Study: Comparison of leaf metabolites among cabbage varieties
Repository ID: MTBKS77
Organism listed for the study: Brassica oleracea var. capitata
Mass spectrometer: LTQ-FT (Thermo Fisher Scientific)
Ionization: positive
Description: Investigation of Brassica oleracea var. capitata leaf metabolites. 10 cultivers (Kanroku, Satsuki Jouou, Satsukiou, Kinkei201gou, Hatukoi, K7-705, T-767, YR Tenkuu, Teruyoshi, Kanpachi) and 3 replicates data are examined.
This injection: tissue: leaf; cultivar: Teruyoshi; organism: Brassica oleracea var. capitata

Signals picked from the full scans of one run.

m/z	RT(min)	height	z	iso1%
1123.717	42.22	1.9e4	-	-
1139.575	42.22	8.3e3	-	-
611.264	42.22	7.6e3	-	-
381.035	42.25	3.7e4	-	-
339.345	42.25	3.0e4	-	-
253.086	42.25	1.7e4	-	-
1102.767	42.25	8.7e3	-	-
541.273	42.25	8.4e3	-	-
382.029	42.28	2.8e4	-	-
665.494	42.28	1.7e4	-	-
1118.764	42.28	1.2e4	-	-
811.876	42.28	1.1e4	-	-
522.355	42.32	2.8e4	-	-
309.997	42.32	2.0e4	-	-
249.206	42.32	1.6e4	-	-
726.344	42.32	1.3e4	-	-
338.345	42.32	9.3e3	-	-
378.048	42.32	6.5e3	-	-
480.302	42.35	1.3e4	-	-
223.534	42.35	7.7e3	-	-
235.036	42.38	1.9e4	-	-
327.271	42.38	1.4e4	-	-
237.187	42.38	6.2e3	-	-
539.632	42.41	1.0e4	-	-
710.475	42.41	8.8e3	-	-
758.570	42.44	1.3e4	-	-
480.293	42.44	9.1e3	-	-
379.029	42.47	1.4e4	-	-
1125.725	42.47	8.1e3	-	-
339.345	42.50	2.6e4	-	-
545.943	42.50	1.4e4	-	-
726.390	42.50	8.3e3	-	-
981.976	42.50	7.2e3	-	-
810.954	42.50	6.4e3	-	-
664.490	42.53	3.4e4	-	-
253.086	42.53	1.8e4	-	-
345.282	42.53	1.6e4	-	-
811.902	42.53	1.5e4	-	-
726.377	42.53	1.1e4	-	-
309.997	42.56	1.9e4	-	-
779.526	42.56	1.3e4	-	-
778.523	42.59	1.5e4	-	-
537.149	42.59	1.0e4	-	-
327.271	42.62	1.9e4	-	-
236.186	42.66	1.1e4	-	-
546.278	42.66	8.8e3	-	-
610.210	42.66	8.8e3	-	-
780.543	42.69	1.6e4	-	-
359.748	42.69	9.9e3	-	-
381.026	42.69	6.8e3	-	-
617.514	42.69	6.5e3	-	-
308.000	42.72	2.8e4	-	-
726.346	42.72	1.5e4	-	-
223.535	42.72	9.8e3	-	-
469.339	42.72	6.4e3	-	-
249.206	42.75	1.6e4	-	-
345.282	42.75	1.5e4	-	-
269.811	42.75	1.0e4	-	-
1102.619	42.75	9.9e3	-	-
613.482	42.75	9.3e3	-	-
656.400	42.75	8.7e3	-	-
625.275	42.79	2.2e4	-	-
327.271	42.79	1.6e4	-	-
311.995	42.79	9.5e3	-	-
1101.766	42.79	8.9e3	-	-
812.420	42.82	1.3e4	-	-
539.620	42.85	1.3e4	-	-
779.501	42.85	9.8e3	-	-
464.130	42.89	1.1e4	-	-
266.227	42.89	5.9e3	-	-
655.397	42.92	1.8e4	-	-
480.157	42.95	1.9e4	-	-
379.044	42.95	1.2e4	-	-
1219.777	42.95	1.1e4	-	-
541.281	42.99	3.4e4	-	-
327.271	42.99	1.8e4	-	-
696.468	42.99	7.4e3	-	-
811.401	43.05	3.0e4	-	-
309.997	43.05	1.7e4	-	-
522.337	43.05	8.6e3	-	-
338.334	43.08	6.4e3	-	-
540.593	43.12	1.4e4	-	-
1139.571	43.12	1.1e4	-	-
540.622	43.12	8.7e3	3	106
811.877	43.12	7.5e3	-	-
612.207	43.15	1.3e4	-	-
309.997	43.18	1.9e4	-	-
311.994	43.18	8.8e3	-	-
656.399	43.18	8.7e3	-	-
308.000	43.22	3.1e4	-	-
1218.773	43.25	1.2e4	-	-
1125.604	43.28	1.2e4	-	-
739.454	43.28	4.9e3	-	-
818.413	43.32	1.6e4	-	-
539.628	43.32	1.5e4	-	-
540.603	43.32	1.5e4	-	-
345.282	43.32	1.4e4	-	-
1142.657	43.32	1.0e4	-	-
266.232	43.35	3.1e4	-	-
1119.647	43.35	1.3e4	1	56
613.482	43.35	9.7e3	-	-
779.507	43.35	7.4e3	-	-
382.029	43.38	3.2e4	-	-
811.902	43.38	1.5e4	-	-
610.273	43.38	1.5e4	-	-
376.021	43.38	1.1e4	-	-
609.234	43.38	6.6e3	-	-
383.367	43.41	1.8e4	-	-
629.194	43.41	1.0e4	-	-
640.286	43.41	1.0e4	-	-
1140.582	43.41	9.1e3	-	-
309.997	43.45	2.2e4	-	-
717.469	43.45	1.1e4	-	-
308.000	43.48	2.0e4	-	-
253.086	43.51	1.4e4	-	-
224.185	43.51	9.0e3	-	-
380.038	43.55	1.9e4	-	-
782.568	43.55	5.4e3	-	-
377.032	43.58	1.8e4	-	-
726.376	43.58	1.7e4	-	-
537.149	43.58	1.1e4	-	-
561.818	43.58	1.0e4	-	-
382.029	43.61	2.4e4	-	-
726.344	43.61	1.5e4	-	-
693.449	43.64	2.7e4	-	-
541.280	43.64	2.4e4	3	69
621.271	43.64	2.1e4	-	-
707.464	43.64	1.3e4	-	-
933.636	43.64	1.0e4	-	-
811.879	43.64	9.0e3	-	-
338.341	43.74	2.3e4	-	-
591.497	43.74	1.0e4	-	-
308.000	43.78	2.8e4	-	-
382.029	43.78	2.7e4	-	-
539.621	43.78	1.4e4	-	-
1119.768	43.78	7.8e3	-	-
556.173	43.81	1.2e4	-	-
235.185	43.84	1.0e4	-	-
981.971	43.84	7.3e3	-	-
540.956	43.88	7.9e3	-	-
266.232	43.94	2.8e4	-	-
551.351	43.94	2.7e4	-	-
249.206	43.94	1.3e4	-	-
377.046	43.94	9.6e3	-	-
612.208	43.94	8.7e3	-	-
307.994	43.94	5.6e3	-	-
389.111	44.01	9.6e3	-	-
647.392	44.04	2.9e4	-	-
327.271	44.04	2.0e4	-	-
359.753	44.04	1.4e4	-	-
469.337	44.04	6.9e3	-	-
702.213	44.07	8.1e3	-	-
309.997	44.11	2.1e4	-	-
269.809	44.11	9.3e3	-	-
1123.531	44.11	7.0e3	-	-
381.035	44.14	3.7e4	-	-
382.029	44.14	2.6e4	-	-
480.157	44.14	1.9e4	-	-
812.420	44.14	1.6e4	-	-
1140.567	44.14	7.3e3	-	-
223.535	44.17	1.0e4	-	-
1219.780	44.17	8.3e3	-	-
309.997	44.20	2.6e4	-	-
1120.651	44.20	8.0e3	-	-
695.465	44.24	1.9e4	-	-
664.418	44.27	2.1e4	-	-
223.533	44.27	1.4e4	-	-
933.634	44.30	1.1e4	-	-
541.615	44.30	9.6e3	-	-
1125.756	44.30	5.5e3	-	-
545.943	44.34	1.3e4	-	-
376.021	44.34	1.0e4	-	-
378.018	44.34	8.6e3	-	-
327.271	44.37	1.8e4	-	-
249.206	44.37	1.5e4	-	-
1101.634	44.37	9.5e3	-	-
1218.771	44.37	8.2e3	-	-
469.339	44.37	5.5e3	-	-
932.631	44.40	2.5e4	-	-
1118.764	44.40	1.0e4	-	-
382.029	44.43	3.0e4	-	-
648.395	44.43	1.1e4	-	-
1124.721	44.47	1.9e4	-	-
345.282	44.47	1.5e4	-	-
269.808	44.47	1.2e4	-	-
269.814	44.47	1.1e4	-	-
811.901	44.50	1.0e4	-	-
707.464	44.53	1.4e4	-	-
378.048	44.53	9.3e3	-	-
266.232	44.57	3.2e4	-	-
718.547	44.57	2.6e4	1	46
380.039	44.57	1.9e4	-	-
1101.767	44.57	9.5e3	-	-
541.281	44.60	3.1e4	-	-
309.997	44.60	2.1e4	-	-
726.377	44.60	1.5e4	-	-
382.029	44.63	2.9e4	-	-
308.000	44.63	2.5e4	-	-
464.130	44.63	1.0e4	-	-
629.194	44.63	9.6e3	-	-
